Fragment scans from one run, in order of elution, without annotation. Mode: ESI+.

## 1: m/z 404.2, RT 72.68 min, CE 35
over 70%: [355.1,386.6]
30 to 70%: [387.3]
10 to 30%: [337.3]
up to 10%: [169.1,182.3,290.4,344.1,358.4]

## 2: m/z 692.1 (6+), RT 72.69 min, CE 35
over 70%: [781.7,1961.3,1992.5]
30 to 70%: [807.6,1953.6,1989.2]
10 to 30%: [730.0,733.2,756.1,778.2,1899.9,1924.2,1957.2,1980.6,1982.6,1985.6,1994.0,1996.0]

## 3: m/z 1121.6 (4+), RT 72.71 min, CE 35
over 70%: [1932.6,1970.9]
30 to 70%: [1889.5,1898.5,1966.5,1973.3,1985.6,1990.6,1991.9,1999.4]
10 to 30%: [1348.3,1912.4,1943.8,1945.8,1963.6,1972.3,1984.2,1992.8]

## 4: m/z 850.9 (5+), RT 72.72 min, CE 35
over 70%: [1963.6]
30 to 70%: [1979.7]
10 to 30%: [1001.7,1864.7,1915.4,1940.3,1944.8,1952.9,1955.8,1957.0,1961.9,1962.6,1967.1,1985.2,1986.2,1992.6,1998.9]
up to 10%: [1971.1]

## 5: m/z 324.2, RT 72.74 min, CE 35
over 70%: [268.2]
up to 10%: [212.1,306.4]

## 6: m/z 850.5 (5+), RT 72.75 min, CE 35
over 70%: [976.6,1001.3]
30 to 70%: [1979.4]
10 to 30%: [940.8,997.5,1002.5,1899.9,1914.5,1941.4,1945.0,1966.1,1969.9,1984.4,1987.3,1989.3,1990.3,1991.9,1994.3]

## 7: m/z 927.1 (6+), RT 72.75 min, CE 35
over 70%: [1999.8]
30 to 70%: [1961.9,1977.8,1980.8]
10 to 30%: [907.9,1102.8,1916.9,1928.3,1934.0,1944.5,1947.6,1959.8,1964.5,1971.6,1987.9,1992.1,1993.9,1996.3]

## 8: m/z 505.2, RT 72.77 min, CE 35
over 70%: [253.1,355.2]
10 to 30%: [217.1,276.3,327.2,356.3,388.1,397.9,440.1,455.2,468.9,472.1,486.6,487.2,488.1]
up to 10%: [343.2,371.0,449.4]

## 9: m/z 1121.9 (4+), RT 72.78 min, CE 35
over 70%: [1852.5,1906.2,1962.0,1972.6,1998.6,1999.7]
30 to 70%: [1938.3,1967.0,1977.0,1992.0,1995.2]
10 to 30%: [1907.1,1948.5,1959.9,1962.7,1974.3,1978.6,1991.1]

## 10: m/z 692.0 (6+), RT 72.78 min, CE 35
over 70%: [781.7]
30 to 70%: [673.9,755.8,756.8,778.0,778.7,807.8,1979.9,1984.2,1988.4,1989.9]
10 to 30%: [630.5,648.7,722.1,733.3,771.9,774.5,1877.1]

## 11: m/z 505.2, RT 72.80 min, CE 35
over 70%: [253.1]
30 to 70%: [355.2]
10 to 30%: [349.8,387.1,469.4,486.4,487.4]
up to 10%: [174.9,285.0,338.3,343.1,345.4,369.3,374.0,396.6,399.3,417.4,443.5]

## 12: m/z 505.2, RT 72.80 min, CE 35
over 70%: [488.2]
30 to 70%: [254.2]
10 to 30%: [253.2,337.4,341.1,357.2,375.2,416.2]
up to 10%: [241.1,271.0,279.2,339.4,362.5,378.4,387.2,401.8,461.7,489.5]

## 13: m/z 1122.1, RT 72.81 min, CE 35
over 70%: [990.2,1092.5]
30 to 70%: [731.6,1006.8,1064.2,1075.7,1094.9]
10 to 30%: [574.7,777.4,864.6,878.1,890.3,921.6,1037.0,1048.7,1051.7,1053.9,1078.9]

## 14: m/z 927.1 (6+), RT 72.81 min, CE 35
over 70%: [1951.5,1996.7]
30 to 70%: [1862.3,1952.3]
10 to 30%: [790.4,818.2,880.2,909.2,964.2,1038.3,1118.8,1939.7,1954.2,1956.5,1964.5,1971.2,1985.2,1986.6]

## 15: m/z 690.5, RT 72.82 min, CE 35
over 70%: [658.5]
30 to 70%: [649.1]
10 to 30%: [215.3,359.9,363.2,377.2,446.2,532.2,673.1,682.1]
up to 10%: [349.5,506.4,630.7,672.2]

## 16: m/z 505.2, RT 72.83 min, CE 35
over 70%: [253.2]
10 to 30%: [355.2,487.3]
up to 10%: [356.4,373.1,387.3,388.3,389.3,422.7,439.0,458.9,486.6,496.1]

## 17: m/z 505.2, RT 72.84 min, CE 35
over 70%: [254.3,488.5]
30 to 70%: [253.1,487.4]
10 to 30%: [284.6,299.3,313.3,325.9,334.4,356.3,357.4,361.5,374.8,389.2,426.3,452.0,465.3,478.5]

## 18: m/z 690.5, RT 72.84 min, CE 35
over 70%: [669.7]
30 to 70%: [588.5,652.6,657.2]
10 to 30%: [357.0,374.2,393.0,452.7,489.2,557.1,582.8,649.1,667.8,672.5,682.1]
up to 10%: [216.1,469.6,664.7]

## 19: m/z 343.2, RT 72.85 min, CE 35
over 70%: [297.2]
30 to 70%: [325.3]
up to 10%: [324.3]

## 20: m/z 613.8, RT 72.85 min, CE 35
over 70%: [595.5]
30 to 70%: [465.5,539.2,555.7,596.3,601.1]
10 to 30%: [255.4,292.7,302.2,340.4,361.3,368.1,383.4,432.9,443.2,486.7,495.6,523.4]

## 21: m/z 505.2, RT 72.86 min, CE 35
over 70%: [254.2]
30 to 70%: [253.1,488.1]
10 to 30%: [283.4,297.4,321.9,341.2,375.1,389.3,489.2]
up to 10%: [312.2,338.6,400.2,415.3,443.3,447.2,460.1,490.4]

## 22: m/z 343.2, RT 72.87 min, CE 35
over 70%: [297.2]
10 to 30%: [324.7,325.3]

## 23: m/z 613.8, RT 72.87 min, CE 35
over 70%: [595.4,596.1]
30 to 70%: [351.4,379.0,482.5,493.4,497.2]
10 to 30%: [324.5,345.4,383.1,386.0,409.3,427.4,453.2,541.7,545.0,567.6,593.5]

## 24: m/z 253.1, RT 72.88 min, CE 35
over 70%: [151.0,152.0]
30 to 70%: [239.1]
10 to 30%: [153.0,198.1,225.7,226.3]
up to 10%: [128.8,130.1,168.1,169.0,186.2,195.1,197.2,212.3,227.2,236.9,240.3]

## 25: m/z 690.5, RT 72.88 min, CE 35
over 70%: [674.1,677.9]
10 to 30%: [285.4,367.3,420.2,438.9,541.3,550.5,617.4,636.5,650.3,651.4,659.0,661.1,667.5,672.4,688.3]
up to 10%: [295.2]

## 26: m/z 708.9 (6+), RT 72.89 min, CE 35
over 70%: [801.8,976.6,1998.1,1999.3]
30 to 70%: [692.3,764.3,781.1,798.3,1979.5]
10 to 30%: [735.2,761.5,762.1,828.6,1001.1,1950.2,1971.9,1975.4,1990.4]

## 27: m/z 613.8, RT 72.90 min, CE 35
over 70%: [595.5]
30 to 70%: [361.3,570.7]
10 to 30%: [244.8,315.7,337.4,349.5,371.3,446.3,470.9,481.6,485.5,488.1,493.4,509.2,513.4,593.3,596.4]

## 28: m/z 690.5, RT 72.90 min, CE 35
over 70%: [563.8,638.2,665.0]
30 to 70%: [370.5,461.4,642.0,646.3,672.2,673.1]
10 to 30%: [325.1,335.5,413.0,475.4,487.6,498.1,519.3,644.1,655.8]

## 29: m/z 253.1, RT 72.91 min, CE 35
over 70%: [151.0,152.0]
30 to 70%: [239.1]
10 to 30%: [130.0,153.0,198.1,226.2]
up to 10%: [128.9,168.0,180.3,183.2,225.3,227.2,237.0,240.2]

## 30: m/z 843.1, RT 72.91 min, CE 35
over 70%: [723.0,787.9,815.6]
30 to 70%: [341.1,481.5,590.2,600.8,675.6,730.5,770.0,776.2,799.4,806.8,808.0,809.6,822.0,824.0,830.3]

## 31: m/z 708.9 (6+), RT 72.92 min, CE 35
over 70%: [781.4,801.5,976.6,1001.2]
30 to 70%: [692.4,761.8,795.6,798.4,802.3,951.8,1955.8,1968.8,1971.3,1981.0,1986.1,1995.9]
10 to 30%: [1864.8,1935.3]

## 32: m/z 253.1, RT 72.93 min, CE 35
over 70%: [151.0,151.9]
30 to 70%: [239.1]
10 to 30%: [153.0,226.2,240.0]
up to 10%: [128.9,131.0,137.5,155.1,169.7,195.1,196.1,197.2,198.3,209.3,213.2,237.1]

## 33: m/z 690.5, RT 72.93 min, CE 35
over 70%: [672.8]
30 to 70%: [332.2,373.4,582.2,614.2,625.4,644.2,670.0,672.0,675.1,677.5]
10 to 30%: [437.7,503.3,505.2,579.7,600.3,653.9,656.9]

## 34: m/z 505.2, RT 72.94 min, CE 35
over 70%: [489.5]
30 to 70%: [253.2,357.0,375.3,447.4,488.2]
10 to 30%: [254.3,279.3,345.3,370.6,373.4,376.6,387.3,389.4,419.4,435.5,443.1,445.4]

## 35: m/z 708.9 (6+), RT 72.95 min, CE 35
over 70%: [1991.3]
30 to 70%: [781.3,798.4,801.7,976.6,1972.8,1977.9,1998.1]
10 to 30%: [687.3,692.5,761.6,776.3,1001.2,1936.7,1957.4,1980.6,1982.2,1997.2]

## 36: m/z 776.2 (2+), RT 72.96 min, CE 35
over 70%: [739.4,908.7]
30 to 70%: [628.8,643.5,757.3,864.1,1048.3]
10 to 30%: [354.4,480.5,508.5,693.3,733.1,755.5,789.9,861.2,964.1,1157.7,1421.8]

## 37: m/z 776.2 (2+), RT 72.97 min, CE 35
over 70%: [524.0,764.5]
30 to 70%: [650.6,733.9,753.1,754.8,759.1,854.8,1108.5]
10 to 30%: [342.1,400.4,641.4,644.9,712.9,725.4,730.6,886.6,1177.8]

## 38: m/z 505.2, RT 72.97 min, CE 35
over 70%: [489.2]
30 to 70%: [253.0,416.7]
10 to 30%: [254.0,255.1,348.7,361.3,375.4,376.2,393.3,405.4,419.4,435.3,449.6,451.0,466.7,488.4,490.0]

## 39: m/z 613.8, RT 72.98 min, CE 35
over 70%: [595.3]
30 to 70%: [361.1,567.3,596.2]
10 to 30%: [253.0,314.9,423.3,481.2,487.0,509.4,521.3,565.1,566.1,576.4,579.5,581.8,598.8,605.7]

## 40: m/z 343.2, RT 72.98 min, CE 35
over 70%: [297.2]
10 to 30%: [325.4]

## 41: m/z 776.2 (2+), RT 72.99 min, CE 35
over 70%: [755.9,862.0]
30 to 70%: [506.9,642.8,665.2,719.3,740.6,744.7,759.2,766.5,833.0,884.7,943.8,945.3]
10 to 30%: [524.6,738.5,931.4,963.6]

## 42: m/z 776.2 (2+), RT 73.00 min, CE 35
over 70%: [643.4,757.7,844.0]
30 to 70%: [239.0,398.0,524.2,723.3,752.7,758.5,850.8,883.6]
10 to 30%: [589.5,598.7,673.7,847.0,890.6,1016.4,1349.2]

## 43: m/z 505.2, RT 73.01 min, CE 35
over 70%: [254.1]
30 to 70%: [255.1,461.5,488.3]
10 to 30%: [146.1,235.3,253.2,285.0,323.1,325.1,361.2,361.9,363.4,375.1,383.0,409.4,447.2,489.5]

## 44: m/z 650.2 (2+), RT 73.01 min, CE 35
over 70%: [524.2]
up to 10%: [398.1]

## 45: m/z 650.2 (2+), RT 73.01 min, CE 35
over 70%: [524.1]
10 to 30%: [524.8]

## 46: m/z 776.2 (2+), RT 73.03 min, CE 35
over 70%: [507.0,586.4,758.3,885.7]
30 to 70%: [507.7,524.0,619.8,641.5,650.3,671.2,818.2,891.6,903.2,906.9]
10 to 30%: [733.0,753.8,831.6,962.9]

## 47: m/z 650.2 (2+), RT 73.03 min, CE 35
over 70%: [524.1]
up to 10%: [398.0]

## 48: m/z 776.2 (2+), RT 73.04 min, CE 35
over 70%: [695.5,908.5]
30 to 70%: [524.0,627.7,685.2,707.4,751.9,753.8,758.3,844.2,946.8,1048.6]
10 to 30%: [270.2,397.3,702.1,705.4,718.3,740.1]

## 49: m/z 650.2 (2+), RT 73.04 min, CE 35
over 70%: [524.1]
10 to 30%: [524.8]

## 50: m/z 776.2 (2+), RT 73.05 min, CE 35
over 70%: [759.0]
30 to 70%: [729.9]
10 to 30%: [309.4,507.0,525.2,644.7,692.6,708.9,723.0,752.7,759.8,762.7,766.4,832.4,871.9,875.0,908.8,964.7]

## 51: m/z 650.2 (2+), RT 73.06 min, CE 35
over 70%: [524.3]

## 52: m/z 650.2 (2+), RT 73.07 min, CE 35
over 70%: [524.2]

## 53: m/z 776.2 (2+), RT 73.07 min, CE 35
over 70%: [507.1,734.0,759.1,910.8,997.7]
30 to 70%: [379.4,525.1,708.9,753.4,881.5,886.9,925.2,931.2,959.1,968.4,1001.0]
10 to 30%: [361.5,714.6]

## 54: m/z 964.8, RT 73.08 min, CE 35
over 70%: [796.2]
30 to 70%: [461.5,578.0,732.3]
10 to 30%: [443.6,710.3,917.9]
up to 10%: [926.5]

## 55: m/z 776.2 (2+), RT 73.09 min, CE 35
over 70%: [758.8]
30 to 70%: [507.1,524.9,746.9,823.5,853.3,1183.2]
10 to 30%: [508.7,548.0,610.7,650.7,655.4,658.3,731.1,739.4,753.5,825.6,1000.2]

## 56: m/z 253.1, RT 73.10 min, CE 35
over 70%: [151.0]
30 to 70%: [253.2]
10 to 30%: [128.8,225.2]
up to 10%: [151.9,155.2,167.0,196.9,238.3]

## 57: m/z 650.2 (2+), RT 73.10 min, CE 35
over 70%: [524.5]
10 to 30%: [525.2]

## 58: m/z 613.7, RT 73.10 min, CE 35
over 70%: [361.0]
30 to 70%: [567.1,595.3]
10 to 30%: [253.2,317.3,343.2,344.1,362.2,568.3,585.1,596.0,596.6,598.1,602.7]
up to 10%: [541.6,551.1,553.2,578.5]

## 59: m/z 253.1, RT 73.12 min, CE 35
over 70%: [151.0]
30 to 70%: [253.2]
10 to 30%: [238.0]
up to 10%: [129.0,152.0,153.8,156.9,179.1,197.2,211.1,225.2]

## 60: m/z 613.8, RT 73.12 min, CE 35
over 70%: [361.1,595.1]
30 to 70%: [342.9,362.0,567.2,596.0]
10 to 30%: [253.2,315.1,341.3,343.9,485.8,486.8,529.0,537.0,568.3,591.3,596.8,602.6]

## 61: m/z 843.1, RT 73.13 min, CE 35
over 70%: [589.6,824.9,825.9]
30 to 70%: [337.4,590.4,716.7,785.1,808.0,813.5,831.8]
10 to 30%: [306.2,567.3,598.5,671.1,712.6,728.5,749.9,832.6]

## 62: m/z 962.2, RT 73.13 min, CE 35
over 70%: [919.3]
30 to 70%: [879.5]
10 to 30%: [600.5,672.3,799.3,873.2,939.1,943.6,944.5]
up to 10%: [343.1,463.8,503.2,730.0,811.5,874.7,903.0]

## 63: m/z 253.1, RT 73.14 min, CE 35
over 70%: [253.1]
10 to 30%: [151.0]
up to 10%: [129.0,152.0,167.0,191.0,197.2,198.2,210.2,225.2,238.2,239.1]

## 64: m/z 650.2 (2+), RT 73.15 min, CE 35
over 70%: [524.6]

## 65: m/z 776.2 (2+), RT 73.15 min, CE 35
over 70%: [524.9,978.1]
30 to 70%: [507.1,526.1,534.8,559.6,716.4,730.8,758.8,759.5,760.3,760.9,835.7,837.5,1000.4]
10 to 30%: [507.7,741.4,1001.6]

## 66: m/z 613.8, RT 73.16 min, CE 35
over 70%: [361.1]
30 to 70%: [487.7,595.3]
10 to 30%: [315.0,344.0,362.1,470.4,539.7,567.0,596.3,605.8]
up to 10%: [327.1,333.5,449.1,521.4,563.1,568.2,593.0]

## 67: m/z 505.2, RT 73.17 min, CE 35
over 70%: [253.1]

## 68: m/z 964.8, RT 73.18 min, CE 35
over 70%: [832.8]
30 to 70%: [470.6,608.6,644.2,838.3,886.3,929.0]
10 to 30%: [642.6,649.6,782.3,816.6,822.8,863.4,879.4,920.3]
up to 10%: [367.2,665.6,864.3]

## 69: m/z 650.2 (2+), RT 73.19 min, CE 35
over 70%: [524.8]
10 to 30%: [524.1]

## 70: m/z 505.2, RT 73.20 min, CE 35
over 70%: [253.1]

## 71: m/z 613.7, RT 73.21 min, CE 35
over 70%: [253.1,361.1,595.3,596.1]
30 to 70%: [526.5]
10 to 30%: [308.1,315.0,327.5,342.7,344.0,361.9,369.2,486.6,488.1,499.8,567.1,568.3,574.4]

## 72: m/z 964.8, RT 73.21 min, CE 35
over 70%: [820.6,874.5,931.6]
30 to 70%: [459.3,524.2,592.1,672.9,690.0,711.2,900.7,934.3,947.3,949.9]
10 to 30%: [542.1,711.9,753.7,818.6,852.7]

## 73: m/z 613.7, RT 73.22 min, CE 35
over 70%: [596.2]
30 to 70%: [363.1,576.8,597.4]
10 to 30%: [361.2,362.0,525.1,531.4,569.2]
up to 10%: [317.0,343.8,344.9,387.4,411.3,540.3,568.0,579.2,599.2]

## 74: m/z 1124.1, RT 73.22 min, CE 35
over 70%: [1066.1]
30 to 70%: [1092.3,1107.8]
10 to 30%: [369.3,424.5,561.6,780.3,864.6,879.8,905.0,992.1,1025.9,1049.8,1078.2,1089.5,1103.7]
up to 10%: [420.0,1010.2]

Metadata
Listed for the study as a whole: food metagenome, blank sample
Mass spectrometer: LTQ-FT (Thermo Fisher Scientific)
Sample: organism: food metagenome; food: Cheese (Parmesan)
Dataset: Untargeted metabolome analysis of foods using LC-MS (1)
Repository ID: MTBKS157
